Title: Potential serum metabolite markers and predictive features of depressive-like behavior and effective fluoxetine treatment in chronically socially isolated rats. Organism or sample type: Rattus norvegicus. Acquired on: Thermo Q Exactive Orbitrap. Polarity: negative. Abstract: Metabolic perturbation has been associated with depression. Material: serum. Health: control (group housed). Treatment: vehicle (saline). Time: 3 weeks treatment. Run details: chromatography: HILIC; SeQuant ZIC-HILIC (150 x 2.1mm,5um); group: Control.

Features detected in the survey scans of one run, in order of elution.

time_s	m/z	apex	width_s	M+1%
212	130.9311	1.1e5	19	-
212	140.9873	9.8e4	23	-
212	63.9925	9.5e4	19	-
212	166.0156	8.8e4	23	-
212	166.0520	8.7e4	26	-
212	135.0304	8.3e4	19	-
212	130.0521	7.6e4	29	-
212	195.0439	7.4e4	20	-
215	122.9771	5.6e5	19	-
215	210.0085	5.3e5	16	-
215	216.8973	5.2e5	16	-
215	162.0570	4.4e5	13	-
215	134.8959	3.2e5	26	-
215	218.9967	2.3e5	13	-
215	323.0882	1.8e5	13	-
215	99.0097	1.7e5	16	-
215	246.0077	1.5e5	23	-
215	92.0263	1.2e5	16	-
215	115.9220	9.8e4	250	-
215	178.8812	9.5e4	26	-
215	125.9302	7.2e4	19	-
215	183.0055	5.5e4	26	-
219	230.0225	5.3e5	13	-
219	257.0415	4.5e5	10	-
222	287.0579	2.6e5	16	-
222	289.0024	1.2e5	26	-
225	160.9924	1.4e5	13	-
225	191.0569	2.2e4	13	-
225	259.9868	1.9e4	16	-
225	150.0332	1.8e4	16	-
225	165.0566	1.7e4	16	-
229	185.0229	4.7e5	13	-
229	91.0043	2.9e5	10	-
229	147.0504	2.6e5	16	16
229	116.0367	1.8e5	16	-
229	239.0776	1.8e5	13	-
229	187.0200	1.3e5	13	-
229	71.0139	9.6e4	13	-
229	301.9586	8.3e4	16	-
229	197.8085	7.5e4	16	-
229	98.0257	6.8e4	13	-
229	181.0185	6.3e4	13	-
229	231.0241	5.6e4	16	-
229	297.1189	5.0e4	13	-
229	308.1173	4.1e4	23	-
229	193.0512	1.9e4	13	-
229	665.4281	1.5e4	13	-
229	146.0375	1.4e4	13	-
232	209.0420	4.9e5	16	7
232	203.9976	4.4e5	23	7
232	146.0293	2.7e5	13	-
232	230.0130	2.1e5	23	8
232	212.0417	2.0e5	13	-
232	132.8690	1.7e5	36	-
232	257.0780	1.2e5	13	-
232	144.0677	8.2e4	16	-
232	274.0738	8.1e4	16	-
232	302.0741	5.5e4	13	-
232	304.0844	4.8e4	13	-
232	233.0127	4.6e4	26	-
232	89.0355	3.8e4	13	-
232	307.1397	3.8e4	16	-
232	357.0824	3.3e4	16	-
232	135.0311	2.6e4	43	-
232	170.0467	2.3e4	20	-
232	267.0812	2.1e4	13	-
232	249.0075	1.9e4	20	-
232	273.0340	1.7e4	13	-
232	293.1241	1.5e4	13	-
232	190.0186	1.3e4	13	-
232	267.0467	1.2e4	23	-
235	244.0634	3.7e5	16	8
235	277.0734	2.8e5	23	8
235	124.9852	2.3e5	13	-
235	115.0221	1.3e5	46	-
235	307.0841	1.2e5	20	15
235	202.0727	1.2e5	13	-
235	243.0670	7.8e4	16	-
235	248.0773	7.4e4	16	-
235	320.0735	6.8e4	13	-
235	276.0770	6.6e4	20	-
235	150.0361	5.7e4	13	-
235	201.0582	5.5e4	39	-
235	173.0270	5.0e4	23	-
235	204.0881	4.4e4	20	-
235	248.9219	4.3e4	23	-
235	408.1511	4.3e4	23	-
235	330.0763	3.7e4	16	-
235	251.0521	3.7e4	16	-
235	196.0457	3.5e4	26	-
235	238.0489	3.5e4	13	-
235	420.0783	3.5e4	13	-
235	197.0461	2.5e4	13	-
235	61.9999	2.3e4	16	-
235	122.8954	2.1e4	16	-
235	281.0877	2.1e4	33	-
235	439.2251	2.0e4	20	-
235	124.0415	1.9e4	16	-
235	165.9068	1.7e4	56	-
235	167.0238	1.6e4	23	-
235	159.8878	1.6e4	20	-
235	121.0056	1.3e4	102	-
235	129.9769	1.2e4	33	-
235	89.0376	1.0e4	26	-
238	265.0675	3.9e5	13	-
238	194.0426	3.8e5	16	-
238	91.0042	3.7e5	13	-
238	216.0564	3.0e5	36	3
238	246.0667	2.6e5	29	12
238	347.0842	1.5e5	13	-
238	85.0299	4.3e4	23	-
238	260.0232	4.0e4	23	-
238	231.0683	3.5e4	29	-
238	637.3960	2.6e4	20	62
238	306.0880	2.5e4	20	-
238	370.1347	2.1e4	16	-
238	298.0777	2.0e4	20	-
238	253.0194	1.7e4	29	-
238	88.0045	1.4e4	52	-
238	200.0618	1.3e4	43	-
238	258.0615	1.0e4	16	-
238	259.0631	9.8e3	39	-
242	239.9975	5.2e5	16	7
242	88.0410	3.8e5	20	-
242	233.0840	2.2e5	13	-
242	62.9852	1.2e5	16	-
242	160.0413	1.1e5	23	-
242	137.0367	7.5e4	16	-
242	295.0821	6.8e4	16	-
242	358.0776	5.9e4	16	-
242	232.0877	5.8e4	10	-
242	305.0684	5.1e4	26	-
242	286.1407	4.5e4	16	-
242	275.0573	3.2e4	39	-
242	279.0267	3.1e4	16	-
242	263.0941	3.1e4	16	-
242	245.8947	2.7e4	13	-
242	291.0890	2.3e4	13	-
242	302.0147	2.1e4	13	-
242	240.9023	2.1e4	13	-
242	310.9052	1.4e4	13	-
242	288.9748	1.4e4	13	-
242	304.0726	1.3e4	29	-
242	160.9364	1.0e4	23	-
245	86.0001	2.2e5	33	-
245	241.8992	2.1e5	13	-
245	361.0630	8.4e4	23	14
245	275.0165	7.9e4	16	-
245	243.8991	7.3e4	16	-
245	372.1773	6.1e4	23	-
245	378.0322	5.9e4	20	-
245	277.0558	5.2e4	13	-
245	161.9146	5.0e4	13	-
245	162.9410	4.0e4	20	-
245	103.9212	3.5e4	13	-
245	181.9961	3.5e4	16	-
245	244.0512	3.4e4	26	-
245	291.0178	2.1e4	16	-
245	186.9066	1.6e4	13	-
245	260.0822	1.1e4	46	-
245	514.2857	1.1e4	13	-
245	165.0314	1.1e4	26	-
245	179.0220	8.5e3	13	-
248	91.0043	3.2e5	33	-
248	346.0778	1.7e5	13	-
248	255.0181	1.6e5	16	-
248	245.0474	1.4e5	36	-
248	241.9769	6.3e4	10	-
248	225.0443	5.6e4	16	-
248	583.2670	5.2e4	23	27
248	250.0756	5.1e4	20	-
248	222.9922	3.7e4	13	-
248	375.0865	3.5e4	20	-
248	132.0467	2.9e4	16	-
248	333.0284	2.8e4	16	-
248	232.0078	2.1e4	33	-
248	343.9693	2.1e4	16	-
248	463.1113	1.2e4	23	-
251	283.0821	5.2e5	16	12
251	220.0466	1.8e5	36	9
251	347.0376	3.0e4	20	-
251	258.0078	2.8e4	13	-
251	758.2891	2.7e4	13	-
251	419.2567	2.4e4	23	-
251	182.9975	2.1e4	16	-
251	318.0636	1.6e4	33	-
251	275.1135	1.1e4	33	-
255	89.0221	3.2e5	33	-
255	185.0229	2.1e5	16	-
255	179.0358	2.1e5	20	7
255	135.0464	2.0e5	20	9
255	75.0089	1.1e5	23	-
255	187.0200	6.4e4	16	-
255	151.0080	6.4e4	26	-
255	609.3642	6.2e4	20	34
255	239.0775	6.0e4	16	-
255	135.0283	3.6e4	30	-
255	114.0257	2.6e4	52	-
255	415.2252	2.0e4	20	-
255	161.0273	2.0e4	23	-
